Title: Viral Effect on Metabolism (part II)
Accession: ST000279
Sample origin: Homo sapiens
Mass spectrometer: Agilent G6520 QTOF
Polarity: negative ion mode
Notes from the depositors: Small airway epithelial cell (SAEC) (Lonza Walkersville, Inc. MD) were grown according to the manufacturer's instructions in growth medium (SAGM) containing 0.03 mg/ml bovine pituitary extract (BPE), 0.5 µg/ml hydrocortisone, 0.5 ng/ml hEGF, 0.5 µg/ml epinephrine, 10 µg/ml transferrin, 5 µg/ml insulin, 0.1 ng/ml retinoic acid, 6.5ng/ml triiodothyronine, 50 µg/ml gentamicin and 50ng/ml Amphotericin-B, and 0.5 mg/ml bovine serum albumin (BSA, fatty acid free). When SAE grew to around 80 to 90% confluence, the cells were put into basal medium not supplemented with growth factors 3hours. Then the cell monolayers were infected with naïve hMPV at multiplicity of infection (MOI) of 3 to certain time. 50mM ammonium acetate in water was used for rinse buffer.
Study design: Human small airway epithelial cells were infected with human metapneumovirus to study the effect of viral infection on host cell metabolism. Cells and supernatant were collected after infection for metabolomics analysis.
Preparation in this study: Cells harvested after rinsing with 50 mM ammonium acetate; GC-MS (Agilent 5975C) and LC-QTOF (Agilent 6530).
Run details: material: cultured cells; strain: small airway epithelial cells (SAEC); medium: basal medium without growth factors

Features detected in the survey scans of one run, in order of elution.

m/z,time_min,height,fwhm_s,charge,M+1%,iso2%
445.276,27.69,1.2e3,19,-,-,-
377.191,27.69,1.2e3,7,-,-,-
430.252,27.69,1.1e3,12,-,-,-
262.076,27.70,2.5e3,61,-,-,-
474.283,27.70,1.4e3,23,-,-,-
235.110,27.70,1.2e3,25,-,-,-
356.995,27.72,1.3e3,210,-,-,-
234.926,27.72,1.2e3,12,-,-,-
237.091,27.74,1.5e3,30,-,-,-
345.089,27.75,2.3e3,305,-,-,-
365.231,27.77,2.2e3,15,-,-,-
487.279,27.77,1.5e3,13,-,-,-
383.121,27.79,1.7e3,43,-,-,-
255.025,27.80,1.9e3,24,-,-,-
352.094,27.80,1.4e3,11,-,-,-
445.284,27.80,1.3e3,10,-,-,-
327.016,27.82,2.4e3,188,-,-,-
364.238,27.82,1.5e3,53,-,-,-
263.103,27.85,1.5e3,33,-,-,-
277.055,27.87,1.2e3,82,-,-,-
287.045,27.87,1.2e3,25,-,-,-
446.276,27.89,1.5e3,9,-,-,-
276.051,27.90,1.2e3,23,-,-,-
365.239,27.92,1.6e3,9,-,-,-
194.057,27.92,1.3e3,25,-,-,-
417.271,27.94,1.6e3,11,-,-,-
361.188,27.94,1.3e3,13,-,-,-
345.000,27.95,2.2e3,35,-,-,-
262.076,27.97,2.1e3,14,-,-,-
211.066,27.97,1.6e3,79,-,-,-
352.088,28.02,1.3e3,14,-,-,-
388.135,28.04,1.2e3,43,-,-,-
248.052,28.05,1.4e3,41,-,-,-
132.013,28.05,1.2e3,152,-,-,-
194.985,28.09,1.2e3,26,-,-,-
326.023,28.09,1.1e3,44,-,-,-
372.112,28.09,1.1e3,30,-,-,-
262.075,28.10,1.7e3,9,-,-,-
564.342,28.12,1.3e3,92,-,-,-
352.037,28.14,1.7e3,42,-,-,-
397.138,28.14,1.4e3,70,-,-,-
287.048,28.14,1.1e3,15,-,-,-
178.986,28.15,1.3e3,56,-,-,-
315.250,28.15,1.1e3,15,-,-,-
418.255,28.17,1.7e3,15,-,-,-
361.192,28.17,1.3e3,39,-,-,-
391.241,28.20,1.8e3,87,-,-,-
286.102,28.22,2.2e3,105,-,-,-
487.281,28.22,1.2e3,35,-,-,-
237.094,28.24,1.4e3,8,-,-,-
446.276,28.24,1.4e3,16,-,-,-
171.103,28.27,1.2e3,52,-,-,-
205.054,28.29,3.1e3,454,-,-,-
352.091,28.29,1.2e3,16,-,-,-
383.119,28.30,1.5e3,39,-,-,-
310.902,28.30,1.3e3,96,-,-,-
316.063,28.32,1.1e3,19,-,-,-
263.101,28.34,1.3e3,4,-,-,-
583.349,28.35,1.2e3,19,-,-,-
194.938,28.39,2.4e3,33,-,-,-
286.047,28.39,1.6e3,10,-,-,-
450.302,28.39,1.2e3,27,-,-,-
248.051,28.40,1.5e3,30,-,-,-
474.278,28.40,1.1e3,13,-,-,-
234.050,28.42,1.4e3,58,-,-,-
344.996,28.44,1.9e3,18,-,-,-
476.324,28.45,1.3e3,16,-,-,-
263.099,28.45,1.3e3,18,-,-,-
269.245,28.45,1.2e3,15,-,-,-
237.091,28.49,1.7e3,150,-,-,-
145.033,28.49,1.2e3,22,-,-,-
255.026,28.50,2.0e3,42,-,-,-
592.331,28.52,1.2e3,82,-,-,-
565.327,28.54,1.2e3,18,-,-,-
417.263,28.59,1.5e3,13,-,-,-
462.279,28.59,1.2e3,39,-,-,-
365.243,28.62,1.5e3,39,-,-,-
234.926,28.62,1.4e3,85,-,-,-
594.966,28.64,1.2e3,10,-,-,-
423.093,28.65,1.3e3,25,-,-,-
418.251,28.67,1.6e3,26,-,-,-
276.050,28.69,1.3e3,55,-,-,-
183.006,28.69,1.2e3,14,-,-,-
263.040,28.74,2.4e3,13,-,-,-
234.048,28.77,1.6e3,21,-,-,-
369.101,28.77,1.4e3,97,-,-,-
210.924,28.77,1.4e3,6,-,-,-
132.998,28.84,2.4e3,141,-,-,-
248.048,28.84,1.7e3,9,-,-,-
599.382,28.85,1.2e3,12,-,-,-
361.190,28.87,1.4e3,149,-,-,-
287.045,28.87,1.2e3,38,-,-,-
377.190,28.87,1.1e3,22,-,-,-
352.037,28.89,2.0e3,265,-,-,-
208.935,28.89,1.9e3,93,-,-,-
318.148,28.89,1.7e3,220,-,-,-
325.185,28.90,1.3e3,41,-,-,-
344.995,28.92,1.7e3,12,-,-,-
254.021,28.92,1.3e3,15,-,-,-
435.276,28.95,1.9e3,13,-,-,-
418.249,28.95,1.3e3,11,-,-,-
352.090,28.97,1.3e3,37,-,-,-
459.309,28.99,2.1e3,113,-,-,-
215.034,28.99,1.8e3,8,-,-,-
194.940,29.02,2.3e3,63,-,-,-
183.009,29.02,1.2e3,56,-,-,-
145.034,29.02,1.2e3,25,-,-,-
180.993,29.07,2.5e3,213,-,-,-
417.265,29.07,1.3e3,62,-,-,-
194.939,29.09,1.9e3,15,-,-,-
397.136,29.09,1.4e3,73,-,-,-
234.049,29.10,1.4e3,33,-,-,-
476.323,29.10,1.2e3,15,-,-,-
194.984,29.10,1.2e3,28,-,-,-
475.299,29.12,1.6e3,106,-,-,-
269.248,29.14,1.2e3,28,-,-,-
423.093,29.15,1.1e3,39,-,-,-
248.053,29.17,1.9e3,19,-,-,-
263.099,29.19,1.3e3,8,-,-,-
460.294,29.19,1.2e3,51,-,-,-
248.050,29.20,1.7e3,13,-,-,-
372.110,29.22,1.2e3,55,-,-,-
446.267,29.22,1.1e3,7,-,-,-
254.024,29.25,1.3e3,38,-,-,-
277.055,29.25,1.1e3,37,-,-,-
208.935,29.27,1.9e3,119,-,-,-
286.102,29.29,2.5e3,117,-,-,-
449.286,29.30,1.8e3,88,-,-,-
276.050,29.30,1.2e3,41,-,-,-
117.000,29.32,1.3e3,88,-,-,-
287.100,29.32,1.2e3,118,-,-,-
344.994,29.34,2.1e3,22,-,-,-
383.121,29.34,1.5e3,105,-,-,-
210.921,29.34,1.5e3,26,-,-,-
195.037,29.35,1.5e3,23,-,-,-
365.248,29.35,1.3e3,20,-,-,-
266.151,29.35,1.2e3,38,-,-,-
225.078,29.37,2.5e3,172,-,-,-
194.938,29.37,2.0e3,15,-,-,-
234.049,29.37,1.5e3,52,-,-,-
156.950,29.42,2.0e3,51,-,-,-
287.046,29.42,1.2e3,84,-,-,-
334.144,29.44,1.5e3,70,-,-,-
263.102,29.44,1.4e3,59,-,-,-
608.386,29.44,1.2e3,6,-,-,-
377.187,29.45,1.2e3,28,-,-,-
489.296,29.49,1.1e3,14,-,-,-
211.065,29.52,1.9e3,106,-,-,-
194.984,29.52,1.1e3,12,-,-,-
261.058,29.54,1.7e3,152,-,-,-
194.057,29.54,1.4e3,94,-,-,-
286.047,29.55,1.6e3,180,-,-,-
489.305,29.55,1.2e3,7,-,-,-
277.055,29.55,1.1e3,24,-,-,-
446.272,29.59,1.2e3,68,-,-,-
326.020,29.59,1.1e3,7,-,-,-
344.998,29.62,2.0e3,11,-,-,-
434.289,29.62,1.8e3,8,-,-,-
423.100,29.64,1.1e3,25,-,-,-
176.930,29.65,1.1e3,75,-,-,-
430.974,29.67,1.8e3,150,-,-,-
347.012,29.67,1.4e3,29,-,-,-
183.007,29.67,1.4e3,42,-,-,-
609.352,29.67,1.3e3,13,-,-,-
125.008,29.67,1.3e3,32,-,-,-
325.186,29.67,1.3e3,39,-,-,-
608.381,29.69,1.2e3,39,-,-,-
417.270,29.70,1.1e3,8,-,-,-
434.292,29.74,1.9e3,73,-,-,-
269.247,29.74,1.3e3,29,-,-,-
271.025,29.75,2.5e3,7,-,-,-
254.023,29.77,1.4e3,84,-,-,-
291.101,29.79,1.9e3,151,-,-,-
352.089,29.80,1.5e3,46,-,-,-
269.046,29.80,1.1e3,9,-,-,-
287.100,29.82,1.3e3,63,-,-,-
391.236,29.84,1.3e3,23,-,-,-
307.013,29.87,2.3e3,193,-,-,-
233.924,29.87,1.1e3,45,-,-,-
325.182,29.89,1.2e3,14,-,-,-
210.921,29.90,1.3e3,22,-,-,-
463.285,29.90,1.2e3,24,-,-,-
418.246,29.92,1.3e3,6,-,-,-
286.101,29.97,2.3e3,8,-,-,-
262.075,29.97,2.0e3,205,-,-,-
194.938,29.97,1.8e3,12,-,-,-
263.099,29.99,1.3e3,18,-,-,-
383.124,29.99,1.3e3,26,-,-,-
132.012,29.99,1.2e3,81,-,-,-
372.108,30.00,1.2e3,14,-,-,-
462.280,30.00,1.1e3,37,-,-,-
435.278,30.02,1.2e3,10,-,-,-
352.092,30.02,1.2e3,7,-,-,-
271.027,30.04,2.8e3,38,-,-,-
334.144,30.04,1.6e3,46,-,-,-
755.456,30.04,1.4e3,193,-,-,-
263.103,30.05,1.6e3,33,-,-,-
195.038,30.05,1.4e3,30,-,-,-
156.950,30.07,1.4e3,11,-,-,-
304.172,30.07,1.2e3,17,-,-,-
